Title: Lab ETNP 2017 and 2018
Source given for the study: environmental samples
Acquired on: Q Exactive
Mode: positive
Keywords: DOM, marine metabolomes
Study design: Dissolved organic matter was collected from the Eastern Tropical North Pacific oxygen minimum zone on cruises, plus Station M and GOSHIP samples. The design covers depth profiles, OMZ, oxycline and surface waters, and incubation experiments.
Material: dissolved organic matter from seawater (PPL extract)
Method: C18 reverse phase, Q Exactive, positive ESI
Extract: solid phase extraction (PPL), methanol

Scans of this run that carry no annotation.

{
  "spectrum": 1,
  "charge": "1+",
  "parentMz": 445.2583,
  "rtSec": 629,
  "data": [[81.070, 0.19], [93.070, 0.12], [95.049, 0.11], [95.086, 0.17], [105.070, 0.13], [107.086, 0.15], [109.065, 0.11], [109.102, 0.17], [119.086, 0.17], [121.101, 0.19], [133.101, 0.13], [145.101, 0.14], [159.117, 0.14], [173.096, 0.11], [185.132, 0.12], [286.152, 0.11], [427.236, 0.19], [445.264, 1.00]]
}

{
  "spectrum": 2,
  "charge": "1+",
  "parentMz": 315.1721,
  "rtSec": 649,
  "data": [[95.085, 0.08], [109.101, 0.07], [119.085, 0.08], [129.018, 0.08], [145.101, 0.14], [159.117, 0.09], [171.117, 0.10], [185.133, 0.08], [201.164, 0.12], [213.129, 0.09], [227.083, 0.12], [237.164, 0.10], [255.173, 0.11], [259.107, 0.16], [283.168, 0.11], [283.204, 0.09], [297.188, 0.09], [315.169, 1.00]]
}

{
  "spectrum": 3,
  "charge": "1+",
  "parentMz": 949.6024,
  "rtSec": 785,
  "data": [[141.002, 0.04], [202.918, 0.04], [270.987, 0.19], [299.197, 0.08], [329.028, 0.29], [555.221, 0.04], [581.239, 0.24], [687.893, 0.05], [695.374, 0.30], [827.632, 0.04], [949.603, 1.00]]
}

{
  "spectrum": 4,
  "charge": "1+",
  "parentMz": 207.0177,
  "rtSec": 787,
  "data": [[115.964, 1.00], [116.972, 0.07], [133.975, 0.45], [156.991, 0.10], [165.991, 0.08], [184.002, 0.15]]
}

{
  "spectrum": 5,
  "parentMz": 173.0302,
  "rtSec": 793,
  "data": [[90.903, 0.05], [97.008, 0.03], [99.003, 0.11], [122.019, 0.60], [131.930, 0.03], [132.004, 0.15], [145.036, 0.02], [149.941, 0.14], [150.014, 1.00], [173.031, 0.05]]
}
